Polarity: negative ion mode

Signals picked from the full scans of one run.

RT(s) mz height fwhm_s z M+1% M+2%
644 172.834 2.4e1 15 - - -
644 206.970 2.0e1 3 - - -
645 197.806 3.8e1 5 - - -
645 102.947 2.2e1 9 - - -
645 405.263 4.8e1 5 - - -
645 118.991 7.9e0 6 - - -
645 325.189 5.1e0 2 - - -
646 114.934 1.7e1 3 - - -
646 118.926 1.3e1 4 - - -
646 136.893 9.6e0 8 - - -
646 159.869 1.6e1 6 - - -
647 162.841 3.5e1 6 - - -
647 112.982 8.1e0 9 - - -
647 141.868 1.4e1 5 - - -
648 170.837 2.3e1 4 - - -
649 197.809 4.4e1 4 - - -
649 137.008 4.3e1 9 - - -
649 160.844 3.2e1 8 - - -
649 405.268 5.6e1 29 - - -
649 199.810 2.8e1 3 - - -
649 114.942 7.1e0 4 - - -
650 206.974 1.4e1 4 - - -
650 101.942 8.1e0 7 - - -
650 143.983 5.0e0 5 - - -
650 103.919 1.4e1 5 - - -
651 172.868 7.9e0 5 - - -
651 190.923 6.1e0 5 - - -
651 173.876 7.9e0 6 - - -
652 112.986 8.4e0 6 - - -
653 134.894 2.6e1 15 - - -
653 170.834 2.4e1 5 - - -
653 102.949 2.3e1 24 - - -
653 199.805 2.8e1 3 - - -
653 205.833 8.1e0 3 - - -
654 161.862 1.8e1 7 - - -
654 101.935 9.2e0 2 - - -
654 125.925 1.3e1 3 - - -
654 172.872 7.1e0 5 - - -
655 183.013 1.3e1 11 - - -
655 136.892 1.5e1 4 - - -
656 160.843 3.9e1 14 - - -
656 125.875 4.5e1 13 - - -
656 118.929 1.1e1 9 - - -
656 159.860 1.0e1 5 - - -
656 157.863 9.1e0 4 - - -
657 125.931 1.1e1 4 - - -
657 162.981 9.7e0 3 - - -
657 112.982 6.1e0 2 - - -
658 141.867 1.5e1 5 - - -
658 279.158 4.1e0 5 - - -
658 162.839 3.5e1 23 - - -
659 178.975 9.1e0 5 - - -
659 174.831 1.4e1 3 - - -
660 207.841 1.3e1 7 - - -
660 168.834 1.7e1 6 - - -
661 197.808 4.9e1 7 - - -
661 165.860 4.1e0 5 - - -
661 190.836 3.7e0 4 - - -
661 151.868 1.0e1 7 - - -
661 103.914 8.1e0 4 - - -
662 141.866 1.4e1 5 - - -
662 337.205 5.7e0 5 - - -
662 197.805 4.0e1 3 - - -
663 195.810 3.7e1 19 - - -
664 127.872 2.9e1 18 - - -
664 162.982 1.2e1 2 - - -
664 206.975 1.1e1 3 - - -
664 118.921 7.1e0 6 - - -
664 174.827 1.1e1 4 - - -
665 112.984 1.0e1 4 - - -
665 134.990 1.2e1 3 - - -
665 101.939 9.1e0 7 - - -
665 118.991 9.1e0 4 - - -
666 197.808 4.9e1 9 - - -
666 103.917 1.2e1 10 - - -
666 137.008 4.1e1 24 - - -
666 134.891 1.8e1 4 - - -
666 159.869 1.6e1 5 - - -
666 297.158 1.4e1 5 - - -
666 164.836 1.3e1 8 - - -
667 170.836 3.1e1 13 - - -
667 128.884 5.1e0 5 - - -
667 368.979 3.0e0 4 - - -
667 100.931 2.9e1 4 - - -
667 162.987 1.3e1 3 - - -
667 136.887 1.1e1 8 - - -
667 262.845 5.1e0 6 - - -
667 155.861 5.1e0 4 - - -
668 134.986 1.5e1 5 - - -
668 485.278 1.0e1 3 - - -
668 311.170 6.1e0 4 - - -
668 157.862 4.8e0 4 - - -
668 168.836 2.2e1 9 - - -
668 406.269 1.6e1 6 - - -
668 118.995 1.3e1 4 - - -
668 189.867 5.4e0 4 - - -
669 199.803 2.8e1 17 - - -
669 161.860 1.9e1 3 - - -
670 179.841 9.7e0 3 - - -
670 208.827 8.1e0 4 - - -
670 325.187 8.1e0 6 - - -
671 218.866 5.1e0 5 - - -
672 143.868 7.1e0 4 - - -
672 174.874 6.1e0 4 - - -
672 100.932 2.7e1 12 - - -
672 173.872 9.1e0 4 - - -
672 197.857 8.0e0 5 - - -
673 161.867 1.3e1 7 - - -
673 112.985 1.0e1 3 - - -
674 164.832 9.1e0 3 - - -
674 135.898 7.1e0 5 - - -
674 339.194 1.7e1 11 - - -
675 170.833 2.5e1 6 - - -
675 177.848 1.0e1 5 - - -
675 128.928 6.1e0 5 - - -
676 172.830 2.4e1 24 - - -
676 157.865 1.1e1 5 - - -
677 197.810 4.4e1 7 - - -
677 125.933 1.3e1 4 - - -
678 145.929 1.1e1 6 - - -
678 200.850 3.0e0 5 - - -
678 117.931 2.2e1 8 - - -
678 122.897 7.1e0 6 - - -
679 112.989 7.1e0 6 - - -
679 114.933 1.6e1 10 - - -
679 178.976 7.1e0 8 - - -
680 186.847 6.1e0 6 - - -
680 134.892 2.8e1 5 - - -
680 172.833 2.8e1 5 - - -
680 168.837 2.0e1 13 - - -
680 118.992 1.1e1 7 - - -
681 197.808 5.0e1 5 - - -
681 127.871 2.4e1 7 - - -
681 141.868 2.2e1 11 - - -
681 173.870 1.3e1 6 - - -
681 405.265 4.5e1 12 - - -
682 125.874 3.8e1 35 - - -
683 117.926 2.7e1 12 - - -
684 195.810 4.4e1 9 - - -
684 297.153 2.4e1 13 - - -
684 277.137 1.0e1 3 - - -
684 183.014 1.6e1 5 - - -
685 277.176 6.9e0 5 - - -
685 339.204 1.2e1 3 - - -
685 134.988 1.0e1 5 - - -
686 102.950 2.3e1 6 - - -
686 209.833 6.0e0 4 - - -
686 170.832 2.9e1 17 - - -
687 153.870 1.3e1 5 - - -
687 135.907 5.2e0 5 - - -
688 117.929 2.7e1 6 - - -
688 339.197 1.7e1 6 - - -
688 266.150 1.7e1 10 - - -
688 125.926 1.1e1 6 - - -
688 298.155 1.0e1 4 - - -
688 199.850 1.2e1 5 - - -
688 407.272 9.1e0 5 - - -
689 405.264 4.7e1 7 - - -
689 134.895 2.5e1 8 - - -
689 114.937 1.3e1 6 - - -
689 144.916 1.0e1 4 - - -
690 145.933 1.2e1 3 - - -
690 101.932 1.1e1 10 - - -
690 293.180 1.0e1 3 - - -
690 199.806 2.5e1 9 - - -
690 206.969 1.1e1 3 - - -
690 112.983 9.1e0 4 - - -
691 101.938 8.5e0 5 - - -
691 100.931 2.8e1 6 - - -
691 157.867 1.0e1 4 - - -
691 122.894 9.0e0 8 - - -
692 406.279 1.1e1 10 - - -
692 135.898 7.1e0 4 - - -
692 349.236 6.1e0 5 - - -
692 115.921 5.8e1 6 - - -
692 215.862 7.1e0 6 - - -
693 160.842 4.0e1 32 - - -
693 127.873 2.3e1 5 - - -
693 141.870 1.5e1 10 - - -
694 117.929 2.9e1 4 - - -
694 486.286 4.1e0 4 - - -
694 162.838 3.1e1 4 - - -
695 100.929 2.8e1 7 - - -
695 183.017 9.1e0 5 - - -
695 267.143 4.1e0 4 - - -
695 174.834 1.5e1 3 - - -
695 179.846 1.0e1 2 - - -
696 136.893 1.8e1 8 - - -
696 146.934 1.0e1 11 - - -
696 134.985 8.1e0 9 - - -
697 217.863 4.1e0 5 - - -
697 125.871 2.7e1 4 - - -
698 162.842 3.1e1 5 - - -
698 134.887 1.7e1 4 - - -
699 197.810 4.6e1 3 - - -
699 118.922 5.7e0 4 - - -
699 168.980 4.1e0 6 - - -
699 199.806 2.1e1 6 - - -
699 164.835 1.5e1 4 - - -
699 206.973 1.3e1 4 - - -
699 174.863 7.5e0 3 - - -
699 120.902 6.1e0 5 - - -
700 123.894 4.2e0 3 - - -
700 172.834 2.2e1 7 - - -
700 298.159 8.1e0 4 - - -
701 135.894 1.0e1 9 - - -
701 145.927 8.1e0 7 - - -
701 293.183 6.1e0 4 - - -
701 102.947 2.0e1 7 - - -
702 201.799 7.1e0 6 - - -
702 208.821 6.1e0 4 - - -
702 134.898 2.0e1 5 - - -
702 723.574 4.1e0 3 - - -
703 143.869 1.2e1 5 - - -
703 165.860 6.1e0 4 - - -
703 180.850 5.1e0 6 - - -
703 177.853 5.1e0 5 - - -
704 174.830 1.8e1 5 - - -
704 201.807 5.1e0 8 - - -
704 146.938 9.1e0 7 - - -
705 173.871 6.1e0 5 - - -
705 160.846 3.4e1 8 - - -
705 168.837 2.0e1 6 - - -
705 251.825 3.0e0 4 - - -
706 127.870 2.4e1 10 - - -
706 216.850 1.2e1 3 - - -
706 208.818 6.1e0 5 - - -
706 176.822 3.0e0 5 - - -
706 141.865 1.1e1 10 - - -
706 183.016 1.1e1 3 - - -
706 172.870 1.0e1 5 - - -
707 405.265 4.4e1 18 - - -
708 195.811 4.1e1 13 - - -
708 325.188 8.1e0 3 - - -
708 407.261 6.1e0 5 - - -
708 339.199 1.7e1 4 - - -
708 173.874 7.8e0 6 - - -
708 151.871 4.1e0 3 - - -
709 117.927 2.8e1 15 - - -
709 199.803 2.6e1 10 - - -
709 141.871 1.4e1 8 - - -
710 172.830 3.2e1 6 - - -
711 170.833 2.9e1 6 - - -
711 137.008 3.9e1 52 - - -
711 183.018 1.4e1 6 - - -
711 142.943 3.0e0 5 - - -
712 162.841 3.8e1 18 - - -
712 159.866 1.2e1 6 - - -
712 206.974 1.4e1 4 - - -
713 125.877 2.4e1 5 - - -
713 136.895 1.9e1 4 - - -
713 103.921 9.0e0 4 - - -
714 168.837 2.3e1 4 - - -
714 102.949 1.6e1 6 - - -
714 125.926 1.6e1 7 - - -
714 112.985 1.2e1 9 - - -
714 144.923 1.1e1 2 - - -
714 153.872 7.1e0 4 - - -
714 157.867 5.1e0 5 - - -
716 172.830 2.9e1 3 - - -
716 117.923 2.2e1 5 - - -
716 129.875 9.1e0 4 - - -
716 143.867 7.8e0 4 - - -
716 201.789 5.1e0 5 - - -
716 114.933 1.5e1 12 - - -
716 118.929 1.0e1 4 - - -
716 293.175 8.5e0 5 - - -
716 176.857 6.4e0 7 - - -
717 197.808 4.7e1 16 - - -
717 134.894 3.3e1 16 - - -
717 100.930 2.5e1 5 - - -
717 311.171 2.2e1 3 - - -
717 153.867 8.1e0 3 - - -
717 170.832 3.2e1 6 - - -
717 125.873 2.5e1 8 - - -
717 199.805 1.9e1 5 - - -
718 160.841 3.7e1 9 - - -
718 205.836 1.1e1 5 - - -
718 486.283 8.1e0 5 - - -
718 144.914 7.1e0 5 - - -
719 405.272 4.5e1 4 - - -
719 339.199 1.7e1 7 - - -
720 207.840 8.1e0 8 - - -
720 118.989 7.9e0 4 - - -
720 381.225 5.1e0 3 - - -
720 123.899 4.1e0 3 - - -
720 100.932 2.8e1 6 - - -
720 127.871 2.1e1 27 - - -
721 134.982 8.1e0 4 - - -
721 101.928 7.1e0 3 - - -
722 117.929 2.2e1 9 - - -
722 178.979 1.1e1 4 - - -
722 146.933 8.1e0 4 - - -
722 201.801 6.1e0 5 - - -
722 195.810 3.3e1 18 - - -
722 162.980 1.0e1 4 - - -
722 293.180 7.1e0 5 - - -
723 178.975 7.1e0 6 - - -
723 159.866 1.1e1 4 - - -
723 136.908 8.1e0 7 - - -
723 151.878 7.1e0 4 - - -
723 201.850 3.0e0 7 - - -
724 103.916 1.0e1 5 - - -
725 118.928 1.1e1 11 - - -
725 170.836 4.3e1 7 - - -
726 163.861 1.5e1 4 - - -
726 118.994 1.3e1 3 - - -
727 164.840 1.0e1 4 - - -
727 216.856 8.3e0 7 - - -
728 172.834 3.5e1 7 - - -
728 145.931 7.8e0 4 - - -
728 157.867 7.1e0 4 - - -
729 100.933 3.1e1 16 - - -
729 205.836 9.1e0 3 - - -
729 168.834 2.5e1 9 - - -
729 325.176 1.4e1 5 - - -
729 162.978 1.1e1 7 - - -
729 103.918 8.1e0 7 - - -
729 279.163 7.1e0 4 - - -
729 381.239 5.1e0 4 - - -
730 170.838 3.6e1 8 - - -
730 162.986 1.3e1 4 - - -
731 112.986 1.4e1 13 - - -
731 100.935 3.0e1 4 - - -
731 163.857 1.1e1 4 - - -
732 162.886 3.0e0 4 - - -
733 137.006 2.9e1 6 - - -
733 168.838 2.8e1 7 - - -
733 153.869 1.2e1 5 - - -
733 405.266 4.0e1 17 - - -
733 162.838 3.0e1 4 - - -
733 136.893 1.3e1 5 - - -
733 216.862 1.1e1 4 - - -
733 128.880 4.1e0 4 - - -
734 125.872 2.3e1 7 - - -
734 206.821 7.1e0 5 - - -
734 159.876 1.0e1 6 - - -
734 103.924 6.1e0 4 - - -
734 113.926 3.0e0 4 - - -
735 199.807 2.0e1 8 - - -
735 187.978 8.1e0 3 - - -
735 368.971 6.1e0 5 - - -
735 118.989 6.0e0 4 - - -
735 123.906 5.1e0 5 - - -
736 134.894 2.6e1 5 1 12 -
736 160.845 2.4e1 4 - - -
737 125.929 1.7e1 18 - - -
737 485.282 3.0e1 16 - - -
737 101.929 1.1e1 5 - - -
737 129.870 5.1e0 5 - - -
737 155.865 5.1e0 9 - - -
737 201.803 3.2e0 3 - - -
738 118.932 8.1e0 5 - - -
738 125.876 2.3e1 5 - - -
738 117.930 2.2e1 3 - - -
739 172.832 3.4e1 6 - - -
739 195.814 3.1e1 5 - - -
739 114.940 1.3e1 3 - - -
739 381.229 8.9e0 4 - - -
739 128.926 5.1e0 5 - - -
740 137.006 2.9e1 6 - - -
740 102.946 1.6e1 5 - - -
740 123.901 5.1e0 5 - - -
740 197.807 4.2e1 11 - - -
740 159.870 1.3e1 6 - - -
740 486.302 1.0e1 3 - - -
740 125.934 7.1e0 4 - - -
741 134.989 1.1e1 8 - - -
741 114.930 9.1e0 3 - - -
742 117.927 2.1e1 6 - - -
742 197.810 5.1e1 6 - - -
742 162.841 2.8e1 10 - - -
743 163.867 8.1e0 3 - - -
743 136.891 1.8e1 5 - - -
743 101.930 8.1e0 4 - - -
743 128.881 3.0e0 5 - - -
744 137.010 3.6e1 13 - - -
744 134.893 2.9e1 5 - - -
745 172.832 3.4e1 10 - - -
745 178.978 6.1e0 4 - - -
745 141.867 1.0e1 8 - - -
745 123.896 5.1e0 3 - - -
746 486.281 1.0e1 4 - - -
746 162.988 9.1e0 4 - - -
746 162.838 3.6e1 7 - - -
746 114.937 1.9e1 6 - - -
746 279.165 8.1e0 7 - - -
747 134.889 2.4e1 4 - - -
747 146.944 6.1e0 6 - - -
747 183.014 1.3e1 2 - - -
747 129.875 6.4e0 6 - - -
748 311.170 4.6e1 10 - - -
748 265.158 1.3e1 4 - - -
748 112.988 1.0e1 7 - - -
749 118.933 8.6e0 4 - - -
750 102.943 1.8e1 5 - - -
750 164.839 9.1e0 4 - - -
750 713.162 7.5e0 3 - - -
751 161.864 1.1e1 4 - - -
751 405.270 3.8e1 9 - - -
